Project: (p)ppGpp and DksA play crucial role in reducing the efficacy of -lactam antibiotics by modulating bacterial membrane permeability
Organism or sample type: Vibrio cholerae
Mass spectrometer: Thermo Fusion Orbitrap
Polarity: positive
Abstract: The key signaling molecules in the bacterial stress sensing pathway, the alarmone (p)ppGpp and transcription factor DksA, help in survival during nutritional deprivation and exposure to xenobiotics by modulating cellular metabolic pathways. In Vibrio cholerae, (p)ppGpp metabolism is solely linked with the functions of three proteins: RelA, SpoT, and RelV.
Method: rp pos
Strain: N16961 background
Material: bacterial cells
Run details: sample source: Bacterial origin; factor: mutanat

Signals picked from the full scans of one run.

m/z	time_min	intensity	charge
243.1340	6.10	1.6e4	-
502.2874	6.10	1.1e4	-
488.2718	6.10	7.7e3	-
241.2047	6.10	5.7e3	-
768.1223	6.10	4.0e3	-
118.0945	6.10	3.7e3	-
306.1449	6.13	1.1e4	-
255.1721	6.13	1.0e4	-
594.1583	6.13	4.6e3	-
229.2163	6.13	4.0e3	-
217.8672	6.13	3.8e3	-
193.1223	6.13	3.7e3	-
237.0793	6.16	3.1e4	-
491.7459	6.16	2.3e4	-
313.1986	6.16	5.2e3	-
167.0679	6.16	4.4e3	-
229.1799	6.16	4.4e3	-
214.1883	6.16	3.2e3	-
359.2290	6.19	3.5e4	-
358.1974	6.19	5.9e3	-
163.1118	6.19	5.3e3	-
249.1851	6.19	5.2e3	-
172.1414	6.19	4.6e3	-
299.1264	6.22	6.5e3	-
203.1068	6.22	4.0e3	-
293.2881	6.22	3.3e3	-
430.0886	6.22	3.3e3	-
316.2231	6.25	3.8e4	-
477.1464	6.25	2.8e4	-
302.1500	6.25	2.1e4	-
320.1242	6.25	1.9e4	-
155.0679	6.25	1.4e4	-
420.2287	6.25	1.3e4	3
401.2191	6.25	1.1e4	3
183.0992	6.25	8.8e3	-
215.0891	6.25	8.0e3	-
356.0695	6.25	7.1e3	-
595.8302	6.25	6.0e3	-
213.1486	6.25	4.9e3	-
72.0809	6.25	4.2e3	-
159.1128	6.25	3.3e3	-
93.0128	6.25	3.2e3	-
429.2345	6.28	4.0e4	1
162.9914	6.28	3.3e4	-
456.2818	6.28	2.2e4	-
373.0379	6.28	1.4e4	-
171.1015	6.28	6.7e3	-
335.8808	6.28	5.4e3	-
150.0059	6.28	4.2e3	-
158.1257	6.28	4.1e3	-
143.9969	6.28	3.8e3	-
225.1097	6.28	3.1e3	-
138.0550	6.31	1.3e4	-
91.0391	6.31	8.5e3	-
422.2323	6.31	6.2e3	-
195.1227	6.31	5.7e3	-
362.1978	6.31	4.4e3	-
203.1278	6.31	4.4e3	-
235.2462	6.31	4.3e3	-
181.0020	6.31	4.0e3	-
389.2397	6.33	2.1e4	-
387.2239	6.33	8.3e3	-
259.2268	6.33	7.0e3	-
271.1709	6.33	5.5e3	-
341.2664	6.33	4.5e3	-
278.2327	6.33	4.1e3	-
429.2710	6.36	9.5e3	-
639.3466	6.36	9.5e3	-
426.5666	6.36	8.9e3	-
313.2738	6.36	5.6e3	-
155.0703	6.36	5.1e3	-
136.0757	6.36	4.2e3	-
187.0714	6.36	3.7e3	-
447.2093	6.39	3.7e4	2
507.2121	6.39	3.4e4	-
143.1067	6.39	2.7e4	-
502.2871	6.39	2.2e4	-
416.2281	6.39	2.0e4	-
347.2002	6.39	1.4e4	-
241.2049	6.39	6.5e3	-
169.0472	6.39	4.3e3	-
164.1362	6.39	3.3e3	-
207.1744	6.42	3.5e4	-
137.0296	6.42	5.7e3	-
159.1016	6.42	5.2e3	-
222.1125	6.42	3.4e3	-
438.2216	6.45	2.8e4	-
418.0511	6.45	2.0e4	-
365.7085	6.45	1.8e4	-
428.5405	6.45	1.3e4	-
508.2749	6.45	1.1e4	-
834.0913	6.45	9.6e3	-
214.0897	6.45	6.0e3	-
139.0503	6.45	4.7e3	-
217.0319	6.45	3.3e3	-
365.2290	6.48	2.6e4	2
399.2603	6.48	1.8e4	-
439.5624	6.48	9.5e3	-
161.0122	6.48	8.2e3	-
199.1329	6.48	6.8e3	-
